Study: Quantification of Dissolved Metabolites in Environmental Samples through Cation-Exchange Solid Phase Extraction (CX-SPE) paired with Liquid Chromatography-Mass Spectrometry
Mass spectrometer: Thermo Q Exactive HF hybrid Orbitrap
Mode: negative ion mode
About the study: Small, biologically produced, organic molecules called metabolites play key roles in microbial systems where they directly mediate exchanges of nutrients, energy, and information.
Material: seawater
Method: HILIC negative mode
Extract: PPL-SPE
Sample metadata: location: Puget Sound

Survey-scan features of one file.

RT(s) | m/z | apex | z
945 | 224.094 | 4.8e4 | -
945 | 239.871 | 4.7e4 | -
945 | 240.089 | 4.6e4 | -
945 | 182.057 | 4.6e4 | -
945 | 257.116 | 4.4e4 | -
945 | 137.071 | 4.1e4 | -
946 | 61.017 | 2.5e5 | -
946 | 237.871 | 8.9e4 | -
946 | 188.057 | 8.2e4 | -
946 | 212.235 | 4.9e4 | -
947 | 136.942 | 5.7e4 | -
947 | 227.064 | 4.8e4 | -
947 | 160.070 | 4.0e4 | -
949 | 61.115 | 1.2e5 | -
949 | 116.958 | 6.0e4 | -
949 | 223.073 | 5.3e4 | -
949 | 197.083 | 4.1e4 | -
951 | 95.060 | 6.4e4 | -
952 | 187.098 | 4.6e4 | -
952 | 61.010 | 4.1e4 | -
952 | 250.948 | 4.1e4 | -
952 | 61.005 | 4.0e4 | -
953 | 196.062 | 8.5e4 | -
953 | 136.942 | 5.9e4 | -
953 | 152.082 | 4.4e4 | -
953 | 119.048 | 4.4e4 | -
954 | 61.027 | 6.3e4 | -
955 | 61.017 | 2.1e5 | -
955 | 74.993 | 1.9e5 | -
955 | 212.235 | 4.2e4 | -
955 | 207.088 | 4.0e4 | -
956 | 61.017 | 1.3e5 | -
959 | 61.115 | 1.3e5 | -
959 | 116.982 | 4.2e4 | -
961 | 158.035 | 8.1e4 | -
961 | 139.006 | 6.7e4 | -
961 | 217.073 | 4.3e4 | -
961 | 339.200 | 4.2e4 | -
961 | 108.044 | 4.1e4 | -
964 | 136.942 | 6.5e4 | -
967 | 117.928 | 3.0e5 | -
967 | 136.891 | 1.2e5 | -
967 | 132.019 | 6.1e4 | -
968 | 272.883 | 2.7e5 | -
968 | 114.933 | 1.3e5 | -
968 | 99.925 | 1.1e5 | -
968 | 273.883 | 6.2e4 | -
969 | 134.894 | 3.0e5 | -
969 | 136.942 | 7.0e4 | -
969 | 118.926 | 7.0e4 | -
969 | 61.027 | 6.4e4 | -
969 | 161.008 | 6.3e4 | -
970 | 192.911 | 8.0e4 | -
970 | 135.894 | 4.6e4 | -
972 | 195.905 | 2.4e5 | -
975 | 196.903 | 6.9e4 | -
976 | 61.017 | 1.7e5 | -
976 | 99.925 | 9.6e4 | -
978 | 240.999 | 4.3e4 | -
980 | 110.939 | 5.2e4 | -
982 | 235.953 | 4.1e4 | -
983 | 61.027 | 7.6e4 | -
983 | 212.018 | 6.9e4 | -
983 | 191.019 | 4.1e4 | -
985 | 189.041 | 4.3e4 | -
985 | 136.942 | 4.3e4 | -
992 | 212.134 | 6.4e4 | -
992 | 254.031 | 4.6e4 | -
992 | 160.070 | 4.2e4 | -
993 | 61.115 | 1.2e5 | -
994 | 214.081 | 2.1e5 | 1
994 | 61.017 | 2.1e5 | -
996 | 101.023 | 9.3e4 | -
996 | 157.011 | 6.4e4 | -
997 | 116.933 | 4.1e4 | -
1000 | 242.176 | 5.0e4 | -
1000 | 157.011 | 4.2e4 | -
1001 | 116.024 | 1.9e5 | -
1001 | 141.000 | 1.5e5 | -
1001 | 123.019 | 1.0e5 | -
1001 | 229.084 | 6.8e4 | -
1001 | 126.019 | 4.6e4 | -
1001 | 192.077 | 4.6e4 | -
1001 | 117.020 | 4.0e4 | -
1002 | 156.041 | 4.1e4 | -
1003 | 61.027 | 6.4e4 | -
1005 | 61.115 | 1.1e5 | -
1005 | 61.003 | 6.0e4 | -
1006 | 112.051 | 4.0e4 | -
1009 | 61.115 | 1.4e5 | -
1010 | 136.942 | 4.8e4 | -
1011 | 227.057 | 9.9e4 | -
1012 | 215.019 | 4.7e4 | -
1013 | 174.067 | 1.2e5 | -
1017 | 94.040 | 5.9e4 | -
1019 | 61.115 | 1.1e5 | -
1019 | 220.936 | 4.1e4 | -
1019 | 143.070 | 4.0e4 | -
1021 | 114.935 | 9.0e4 | -
1022 | 61.115 | 1.0e5 | -
1025 | 141.000 | 1.5e5 | -
1025 | 156.041 | 4.7e4 | -
1025 | 93.019 | 4.6e4 | -
1025 | 223.073 | 4.3e4 | -
1025 | 252.100 | 4.3e4 | -
1026 | 61.115 | 1.3e5 | -
1026 | 63.961 | 4.2e4 | -
1027 | 93.033 | 1.9e5 | -
1027 | 136.942 | 5.1e4 | -
1028 | 100.039 | 1.6e5 | -
1028 | 212.018 | 7.6e4 | -
1028 | 169.051 | 6.8e4 | -
1028 | 143.035 | 6.5e4 | -
1028 | 246.100 | 5.4e4 | -
1028 | 218.105 | 5.1e4 | -
1028 | 211.062 | 4.4e4 | -
1028 | 108.032 | 4.4e4 | -
1029 | 89.013 | 1.6e5 | -
1029 | 199.062 | 7.5e4 | -
1029 | 229.084 | 6.9e4 | -
1029 | 147.056 | 6.2e4 | -
1029 | 61.036 | 5.8e4 | -
1029 | 119.035 | 5.0e4 | -
1029 | 230.068 | 4.6e4 | -
1030 | 61.027 | 7.4e4 | -
1030 | 61.004 | 4.8e4 | -
1031 | 61.998 | 7.6e4 | -
1031 | 272.019 | 4.1e4 | -
1031 | 227.051 | 4.0e4 | -
1032 | 214.081 | 2.6e5 | -
1032 | 108.056 | 1.2e5 | -
1032 | 164.057 | 4.5e4 | -
1033 | 212.134 | 5.7e4 | -
1034 | 153.066 | 4.2e4 | -
1036 | 96.044 | 5.5e4 | -
1037 | 61.017 | 2.9e5 | -
1038 | 211.912 | 7.7e4 | -
1038 | 325.184 | 6.2e4 | -
1038 | 212.235 | 6.0e4 | -
1038 | 196.903 | 4.1e4 | -
1039 | 203.093 | 1.2e5 | -
1039 | 108.032 | 5.6e4 | -
1039 | 192.077 | 5.2e4 | -
1039 | 116.034 | 5.2e4 | -
1039 | 135.038 | 5.0e4 | -
1039 | 244.084 | 4.4e4 | -
1039 | 215.068 | 4.2e4 | -
1039 | 222.078 | 4.2e4 | -
1039 | 178.073 | 4.0e4 | -
1040 | 96.008 | 1.2e5 | -
1041 | 212.131 | 6.6e4 | -
1041 | 122.054 | 4.3e4 | -
1043 | 209.009 | 1.1e5 | -
1043 | 227.051 | 5.2e4 | -
1044 | 61.027 | 6.7e4 | -
1045 | 61.115 | 1.6e5 | -
1045 | 212.016 | 5.5e4 | -
1045 | 206.163 | 5.1e4 | -
1046 | 312.012 | 4.8e4 | -
1048 | 61.017 | 2.9e5 | -
1049 | 125.899 | 5.8e4 | -
1053 | 127.050 | 9.7e4 | -
1053 | 125.071 | 4.9e4 | -
1054 | 61.115 | 1.4e5 | -
1055 | 360.888 | 4.4e4 | -
1060 | 258.921 | 5.7e4 | -
1061 | 96.976 | 2.9e5 | -
1062 | 61.036 | 4.9e4 | -
1063 | 320.896 | 5.5e4 | -
1064 | 61.115 | 1.1e5 | -
1065 | 96.976 | 2.9e5 | -
1065 | 198.954 | 9.0e4 | -
1065 | 110.939 | 4.8e4 | -
1065 | 257.116 | 4.2e4 | -
1066 | 201.089 | 4.7e4 | -
1067 | 61.027 | 6.9e4 | -
1069 | 61.115 | 1.1e5 | -
1069 | 194.939 | 4.4e4 | -
1070 | 141.000 | 1.2e5 | -
1070 | 227.048 | 4.9e4 | -
1073 | 61.004 | 5.8e4 | -
1073 | 212.130 | 5.7e4 | -
1073 | 178.073 | 4.1e4 | -
1075 | 157.011 | 6.2e4 | -
1075 | 253.084 | 5.8e4 | -
1075 | 224.094 | 5.0e4 | -
1075 | 187.073 | 4.3e4 | -
1075 | 215.057 | 4.1e4 | -
1076 | 177.041 | 6.3e4 | -
1076 | 158.054 | 5.1e4 | -
1076 | 257.116 | 4.2e4 | -
1077 | 134.864 | 4.4e4 | -
1080 | 61.115 | 1.1e5 | -
1081 | 212.018 | 6.0e4 | -
1082 | 96.976 | 3.3e5 | -
1083 | 134.071 | 1.6e5 | -
1083 | 117.019 | 1.2e5 | -
1083 | 92.032 | 7.0e4 | -
1083 | 131.043 | 4.9e4 | -
1083 | 124.059 | 4.7e4 | -
1083 | 298.914 | 4.4e4 | -
1084 | 123.019 | 1.7e5 | -
1084 | 140.046 | 1.6e5 | -
1084 | 135.030 | 9.9e4 | -
1084 | 230.068 | 5.8e4 | -
1084 | 96.019 | 5.5e4 | -
1084 | 146.046 | 4.9e4 | -
1084 | 153.066 | 4.4e4 | -
1084 | 163.070 | 4.0e4 | -
1084 | 239.140 | 4.0e4 | -
1086 | 114.935 | 6.9e4 | -
1087 | 212.017 | 6.2e4 | -
1088 | 204.913 | 7.7e4 | -
1091 | 125.899 | 5.6e4 | -
1091 | 267.100 | 4.6e4 | -
1093 | 257.116 | 4.8e4 | -
1094 | 61.115 | 9.3e4 | -
1103 | 128.046 | 4.2e4 | -
1106 | 114.935 | 7.9e4 | -
1106 | 61.027 | 7.0e4 | -
1106 | 267.100 | 4.3e4 | -
1106 | 117.091 | 4.3e4 | -
1107 | 96.976 | 3.3e5 | -
1107 | 117.020 | 1.4e5 | -
1107 | 99.055 | 1.2e5 | -
1107 | 199.073 | 7.2e4 | -
1107 | 227.044 | 6.3e4 | -
1107 | 132.039 | 5.7e4 | -
1107 | 136.014 | 5.2e4 | -
1107 | 153.066 | 5.2e4 | -
1107 | 66.017 | 5.1e4 | -
1107 | 231.088 | 4.3e4 | -
1107 | 82.960 | 4.3e4 | -
1107 | 93.019 | 4.3e4 | -
1107 | 119.048 | 4.1e4 | -
1107 | 152.082 | 4.0e4 | -
1107 | 124.014 | 4.0e4 | -
1108 | 118.941 | 2.7e5 | -
1108 | 144.056 | 2.6e5 | -
1108 | 61.115 | 1.7e5 | -
1108 | 141.000 | 1.5e5 | -
1108 | 212.018 | 7.4e4 | -
1108 | 187.081 | 4.4e4 | -
1108 | 149.082 | 4.2e4 | -
1108 | 143.070 | 4.0e4 | -
1109 | 156.041 | 7.2e4 | -
1109 | 164.057 | 4.6e4 | -
1109 | 186.067 | 4.5e4 | -
1109 | 68.024 | 4.1e4 | -
1109 | 167.046 | 4.0e4 | -
1110 | 227.048 | 5.9e4 | -
1110 | 61.005 | 4.6e4 | -
1110 | 258.921 | 4.5e4 | -
1110 | 187.098 | 4.3e4 | -
1110 | 215.057 | 4.3e4 | -
1110 | 191.019 | 4.1e4 | -
1111 | 93.019 | 4.8e4 | -
1111 | 134.045 | 4.1e4 | -
1114 | 160.070 | 5.5e4 | -
1114 | 181.051 | 4.6e4 | -
1114 | 239.140 | 4.3e4 | -
1115 | 61.027 | 8.1e4 | -
1115 | 224.094 | 5.8e4 | -
1115 | 252.100 | 4.7e4 | -
1115 | 231.100 | 4.2e4 | -
1116 | 61.115 | 1.1e5 | -
1116 | 129.055 | 6.0e4 | -
1117 | 61.017 | 1.9e5 | -
1117 | 115.075 | 1.3e5 | -
1117 | 61.003 | 6.4e4 | -
1118 | 118.004 | 4.0e4 | -
1119 | 93.008 | 3.1e5 | -
1119 | 120.019 | 1.3e5 | -
1119 | 114.935 | 9.4e4 | -
1119 | 174.042 | 4.4e4 | -
1119 | 163.051 | 4.2e4 | -
1122 | 119.043 | 4.1e4 | -
1122 | 124.001 | 4.0e4 | -
1124 | 114.935 | 7.5e4 | -
1125 | 141.000 | 1.3e5 | -
1125 | 118.008 | 8.9e4 | -
1125 | 211.912 | 5.0e4 | -
1126 | 436.836 | 4.2e4 | -
1126 | 328.925 | 4.0e4 | -
1127 | 139.006 | 6.5e4 | -
1128 | 61.027 | 6.3e4 | -
1128 | 212.133 | 6.2e4 | -
1128 | 227.047 | 5.8e4 | -
1129 | 61.115 | 1.7e5 | -
1129 | 61.998 | 7.0e4 | -
1129 | 149.071 | 4.3e4 | -
1129 | 92.013 | 4.3e4 | -
1133 | 225.004 | 1.5e5 | -
1134 | 157.011 | 5.4e4 | -
1134 | 346.872 | 4.0e4 | -
1135 | 61.036 | 6.5e4 | -
1135 | 201.089 | 4.9e4 | -
1135 | 220.936 | 4.0e4 | -
1136 | 215.010 | 8.1e4 | -
1136 | 84.990 | 4.5e4 | -
1137 | 212.016 | 5.5e4 | -
1139 | 61.115 | 1.5e5 | -
1139 | 125.899 | 5.0e4 | -
1139 | 273.111 | 4.2e4 | -
1144 | 157.011 | 5.4e4 | -
1145 | 61.115 | 7.1e4 | -
1145 | 224.094 | 5.2e4 | -
1146 | 206.163 | 4.8e4 | -
1147 | 334.897 | 1.6e5 | -
1148 | 139.061 | 5.6e4 | -
1148 | 231.088 | 4.7e4 | -
1148 | 152.082 | 4.3e4 | -
1149 | 185.083 | 1.5e5 | -
1149 | 164.082 | 1.4e5 | -
1149 | 230.105 | 1.1e5 | -
1149 | 212.018 | 5.6e4 | -
1149 | 125.899 | 5.3e4 | -
1149 | 187.098 | 4.5e4 | -
1149 | 195.052 | 4.2e4 | -
1149 | 226.109 | 4.1e4 | -
1149 | 250.948 | 5.3e4 | -
1149 | 187.073 | 5.0e4 | -
1150 | 114.935 | 1.1e5 | -
1150 | 61.027 | 5.6e4 | -
1153 | 212.016 | 6.3e4 | -
1153 | 61.003 | 5.8e4 | -
1156 | 416.842 | 4.1e4 | -
1157 | 239.105 | 7.3e4 | -
1157 | 212.132 | 6.7e4 | -
1157 | 217.084 | 4.9e4 | -
1157 | 227.068 | 4.8e4 | -
1157 | 75.993 | 4.7e4 | -
1157 | 273.111 | 4.2e4 | -
1157 | 258.100 | 4.2e4 | -
1157 | 83.032 | 4.1e4 | -
1157 | 148.070 | 4.1e4 | -
1158 | 93.018 | 4.0e4 | -
1161 | 134.864 | 5.0e4 | -
1162 | 225.004 | 7.9e4 | -
1162 | 103.029 | 4.3e4 | -
1162 | 110.071 | 4.1e4 | -
1162 | 149.071 | 4.1e4 | -
1163 | 111.055 | 3.2e5 | -
1163 | 117.020 | 1.4e5 | -
1163 | 109.003 | 5.0e4 | -
1163 | 204.078 | 4.2e4 | -
1163 | 109.051 | 4.1e4 | -
1164 | 220.936 | 4.1e4 | -
1165 | 157.011 | 5.6e4 | -
1166 | 61.115 | 1.6e5 | -
1166 | 210.078 | 1.4e5 | -
1166 | 196.062 | 1.4e5 | -
1166 | 370.863 | 6.8e4 | -
1166 | 231.100 | 5.0e4 | -
1166 | 221.068 | 4.9e4 | -
1166 | 167.046 | 4.9e4 | -
1166 | 161.054 | 4.3e4 | -
1166 | 211.062 | 4.1e4 | -
1169 | 164.057 | 4.5e4 | -
1170 | 194.939 | 4.0e4 | -
1171 | 61.115 | 1.5e5 | -
1172 | 118.004 | 4.8e4 | -
1173 | 135.944 | 3.1e5 | -
1173 | 150.030 | 1.7e5 | -
1173 | 240.089 | 7.2e4 | -
1173 | 188.094 | 6.7e4 | -
1173 | 145.040 | 4.3e4 | -
1174 | 121.029 | 1.2e5 | -
1174 | 61.010 | 4.3e4 | -
1174 | 107.060 | 4.3e4 | -
1175 | 227.049 | 4.9e4 | -
1176 | 312.012 | 4.1e4 | -
1179 | 61.027 | 7.3e4 | -
1179 | 61.036 | 5.3e4 | -
1182 | 61.998 | 7.9e4 | -
1182 | 222.915 | 4.3e4 | -
1183 | 114.935 | 8.6e4 | -
1185 | 180.926 | 4.0e4 | -
1187 | 74.993 | 2.7e5 | -
1189 | 124.014 | 4.5e4 | -
1190 | 214.080 | 2.5e5 | 1
1190 | 125.899 | 5.4e4 | -
1192 | 153.041 | 4.0e4 | -
1193 | 61.115 | 1.8e5 | -
1193 | 157.011 | 6.1e4 | -
1193 | 107.060 | 4.2e4 | -
1195 | 133.040 | 2.7e5 | -
1195 | 61.017 | 2.2e5 | -
1195 | 141.000 | 1.4e5 | -
1195 | 237.089 | 8.1e4 | -
1195 | 66.017 | 5.9e4 | -
1195 | 211.912 | 5.7e4 | -
1195 | 96.032 | 4.8e4 | -
1195 | 129.045 | 4.6e4 | -
1195 | 108.027 | 4.6e4 | -
1195 | 252.100 | 4.6e4 | -
1196 | 122.967 | 3.3e5 | -
1196 | 120.971 | 9.5e4 | -
1196 | 155.045 | 7.5e4 | -
1196 | 146.046 | 5.5e4 | -
